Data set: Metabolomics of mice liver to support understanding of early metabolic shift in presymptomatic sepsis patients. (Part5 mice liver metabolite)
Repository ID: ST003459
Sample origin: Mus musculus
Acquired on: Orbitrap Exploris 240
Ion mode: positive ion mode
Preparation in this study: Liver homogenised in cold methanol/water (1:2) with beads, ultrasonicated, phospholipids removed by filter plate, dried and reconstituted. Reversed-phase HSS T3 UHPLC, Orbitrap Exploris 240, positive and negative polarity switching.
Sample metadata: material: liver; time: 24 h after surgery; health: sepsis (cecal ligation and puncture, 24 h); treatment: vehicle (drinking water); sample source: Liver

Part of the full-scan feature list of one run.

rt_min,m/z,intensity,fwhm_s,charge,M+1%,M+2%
7.97,183.138,1.8e5,4,-,-,-
7.98,139.148,1.4e6,3,-,-,-
7.98,97.101,5.8e5,3,-,-,-
7.98,309.204,5.2e5,5,-,-,-
7.98,177.127,4.6e5,3,-,-,-
7.98,179.107,3.7e5,3,-,-,-
7.98,277.179,3.6e5,3,-,-,-
7.98,205.159,2.9e5,7,-,-,-
7.98,213.185,2.0e5,17,-,-,-
7.98,217.143,1.9e5,5,-,-,-
7.98,304.175,1.3e5,3,-,-,-
7.99,427.317,3.3e5,3,-,-,-
7.99,187.148,3.0e5,4,-,-,-
7.99,269.174,1.9e5,17,-,-,-
7.99,382.299,1.8e5,16,-,-,-
7.99,183.174,1.6e5,30,-,-,-
8.00,213.149,3.1e5,7,-,-,-
8.01,225.196,1.3e6,3,-,-,-
8.01,209.154,1.1e6,4,-,-,-
8.01,228.269,7.4e5,3,-,-,-
8.01,376.298,6.7e5,19,-,-,-
8.01,384.275,3.5e5,5,-,-,-
8.01,307.188,2.2e5,3,-,-,-
8.02,267.195,2.8e5,12,-,-,-
8.02,285.206,2.8e5,4,-,-,-
8.02,181.122,2.4e5,9,-,-,-
8.02,339.214,2.4e5,3,-,-,-
8.02,245.100,2.2e5,59,-,-,-
8.02,279.232,1.8e5,13,-,-,-
8.02,85.065,1.5e5,33,-,-,-
8.03,295.190,4.2e5,3,-,-,-
8.03,318.281,3.9e5,3,-,-,-
8.03,446.238,3.5e5,3,-,-,-
8.03,297.242,2.6e5,4,-,-,-
8.03,299.062,1.9e5,6,-,-,-
8.04,198.185,4.4e5,3,-,-,-
8.04,369.384,3.2e5,15,-,-,-
8.04,340.348,2.8e5,20,-,-,-
8.04,249.148,1.8e5,7,-,-,-
8.04,169.086,1.4e5,68,-,-,-
8.04,805.281,1.4e5,5,-,-,-
8.04,366.285,1.4e5,14,-,-,-
8.04,130.963,1.4e5,63,-,-,-
8.05,258.206,2.2e5,4,-,-,-
8.05,123.117,1.8e5,36,-,-,-
8.05,117.091,1.4e5,5,-,-,-
8.07,288.290,9.9e5,6,1,20,-
8.07,227.201,6.7e5,3,-,-,-
8.07,297.204,5.9e5,71,-,-,-
8.07,319.175,4.0e5,3,-,-,-
8.07,217.106,1.7e5,22,-,-,-
8.07,288.922,1.4e5,43,-,-,-
8.07,313.274,1.2e5,5,-,-,-
8.08,446.254,8.1e5,3,-,-,-
8.08,437.194,5.7e5,3,-,-,-
8.08,119.086,5.2e5,3,-,-,-
8.08,381.298,4.9e5,59,-,-,-
8.08,184.170,4.2e5,3,-,-,-
8.08,271.188,3.5e5,5,-,-,-
8.08,281.138,2.6e5,3,-,-,-
8.08,223.169,2.6e5,20,-,-,-
8.08,115.112,2.2e5,3,-,-,-
8.08,255.158,2.1e5,8,-,-,-
8.08,685.436,1.5e5,43,-,-,-
8.09,219.138,8.1e5,3,-,-,-
8.09,171.138,5.5e5,23,-,-,-
8.09,616.177,5.4e5,3,-,-,-
8.09,620.364,4.0e5,3,-,-,-
8.09,173.154,3.3e5,5,-,-,-
8.10,254.211,4.0e5,3,-,-,-
8.10,272.222,2.5e5,3,-,-,-
8.10,169.122,1.4e5,45,-,-,-
8.11,230.248,8.0e5,3,-,-,-
8.11,214.253,4.6e5,4,-,-,-
8.12,331.217,3.9e5,3,-,-,-
8.12,283.188,3.4e5,3,-,-,-
8.12,217.122,2.6e5,5,-,-,-
8.12,283.175,1.3e5,43,-,-,-
8.12,115.038,1.1e5,5,-,-,-
8.13,129.055,7.6e5,3,-,-,-
8.13,189.112,7.4e5,3,-,-,-
8.13,253.180,4.8e5,6,-,-,-
8.13,143.070,3.8e5,3,-,-,-
8.13,203.128,2.2e5,29,-,-,-
8.13,193.159,2.0e5,16,-,-,-
8.13,226.217,1.7e5,4,-,-,-
8.13,71.086,1.3e5,15,-,-,-
8.13,251.163,1.3e5,10,-,-,-
8.13,413.266,1.2e5,6,-,-,-
8.14,249.146,8.9e5,3,-,-,-
8.14,706.328,4.4e5,3,-,-,-
8.14,177.127,4.2e5,4,-,-,-
8.14,135.117,3.7e5,4,-,-,-
8.14,153.127,3.1e5,3,-,-,-
8.14,195.138,3.1e5,9,-,-,-
8.14,219.174,3.0e5,6,-,-,-
8.14,200.237,2.6e5,3,-,-,-
8.14,244.191,2.1e5,5,-,-,-
8.14,377.301,2.1e5,16,-,-,-
8.14,149.132,2.0e5,5,-,-,-
8.14,226.141,1.4e5,43,-,-,-
8.14,139.075,1.3e5,3,-,-,-
8.14,141.091,1.2e5,14,-,-,-
8.14,333.300,1.1e5,11,-,-,-
8.14,399.235,1.1e5,8,-,-,-
8.15,278.209,1.2e6,3,1,16,-
8.15,221.117,1.2e6,3,-,-,-
8.15,277.180,1.0e6,3,-,-,-
8.15,310.235,8.4e5,3,-,-,-
8.15,294.206,3.4e5,3,-,-,-
8.15,253.141,2.9e5,5,-,-,-
8.15,149.060,2.6e5,3,-,-,-
8.15,239.201,2.4e5,4,-,-,-
8.15,149.096,2.2e5,5,-,-,-
8.15,221.190,1.6e5,3,-,-,-
8.15,153.091,1.3e5,41,-,-,-
8.16,290.269,1.0e6,3,-,-,-
8.16,185.154,1.2e5,12,-,-,-
8.16,211.133,1.2e5,12,-,-,-
8.17,387.193,2.8e5,3,-,-,-
8.17,182.009,2.4e5,3,-,-,-
8.17,173.078,1.5e5,19,-,-,-
8.17,113.096,1.4e5,7,-,-,-
8.20,281.247,1.4e5,70,-,-,-
8.20,90.091,1.4e5,44,-,-,-
8.20,269.248,1.1e5,8,-,-,-
8.21,223.075,3.2e5,3,-,-,-
8.21,451.353,2.2e5,3,-,-,-
8.21,356.186,2.2e5,5,-,-,-
8.22,347.125,1.2e6,5,1,27,-
8.22,311.128,5.5e5,3,-,-,-
8.22,135.080,4.0e5,3,-,-,-
8.22,217.162,2.4e5,9,-,-,-
8.22,358.222,2.3e5,3,-,-,-
8.22,363.099,2.3e5,4,-,-,-
8.22,98.096,1.1e5,3,-,-,-
8.22,678.339,1.1e5,6,-,-,-
8.23,230.248,4.3e5,4,-,-,-
8.23,165.091,1.1e5,5,-,-,-
8.24,177.055,8.0e5,3,-,-,-
8.24,251.128,4.6e5,3,-,-,-
8.24,163.039,4.3e5,5,-,-,-
8.24,129.127,2.8e5,3,-,-,-
8.24,217.143,1.8e5,18,-,-,-
8.24,172.152,1.2e5,34,-,-,-
8.25,239.162,8.8e5,5,-,-,-
8.25,263.082,4.3e5,5,-,-,-
8.25,203.143,1.8e5,5,-,-,-
8.25,125.096,1.2e5,5,-,-,-
8.26,579.863,1.2e6,3,-,-,-
8.26,557.850,1.1e6,3,-,-,-
8.26,111.117,8.6e5,5,-,-,-
8.26,304.300,7.7e5,3,-,-,-
8.26,229.143,6.0e5,3,-,-,-
8.26,342.170,2.1e5,3,-,-,-
8.26,251.186,1.2e5,40,-,-,-
8.26,200.173,1.1e5,6,-,-,-
8.27,315.093,8.7e5,3,-,-,-
8.27,337.075,7.6e5,3,-,-,-
8.27,224.062,6.0e5,3,-,-,-
8.27,430.888,5.3e5,3,-,-,-
8.27,299.062,5.0e5,3,-,-,-
8.27,332.120,4.4e5,3,-,-,-
8.27,225.061,4.4e5,3,-,-,-
8.27,343.209,2.2e5,3,-,-,-
8.27,136.022,1.2e5,41,-,-,-
8.27,100.112,1.1e5,14,-,-,-
8.28,447.283,7.9e5,4,-,-,-
8.28,744.453,5.5e5,3,-,-,-
8.28,425.270,4.3e5,3,-,-,-
8.28,832.505,4.2e5,3,1,36,-
8.28,432.885,4.2e5,3,-,-,-
8.28,428.891,2.7e5,3,-,-,-
8.28,290.209,2.2e5,5,-,-,-
8.28,243.195,1.8e5,11,-,-,-
8.28,130.086,1.2e5,41,-,-,-
8.28,173.117,1.2e5,38,-,-,-
8.29,268.227,5.9e5,5,-,-,-
8.29,700.427,5.2e5,3,-,-,-
8.29,439.353,1.5e5,3,-,-,-
8.31,415.212,1.7e5,3,-,-,-
8.31,285.242,1.2e5,9,-,-,-
8.32,325.201,5.6e5,4,-,-,-
8.32,337.271,3.8e5,12,-,-,-
8.32,711.441,2.7e5,3,-,-,-
8.33,667.414,8.9e5,3,2,68,-
8.33,689.427,4.6e5,5,2,85,-
8.33,185.154,4.0e5,4,-,-,-
8.33,167.143,3.8e5,3,-,-,-
8.33,723.935,2.2e5,3,-,-,-
8.33,149.132,2.2e5,5,-,-,-
8.34,249.183,1.2e6,3,-,-,-
8.34,209.190,1.0e6,3,-,-,-
8.34,191.179,9.4e5,3,-,-,-
8.34,135.117,4.7e5,4,-,-,-
8.34,153.127,3.6e5,4,-,-,-
8.34,353.266,3.1e5,60,-,-,-
8.34,698.264,2.6e5,58,-,-,-
8.34,107.085,2.0e5,36,-,-,-
8.34,121.101,1.7e5,20,-,-,-
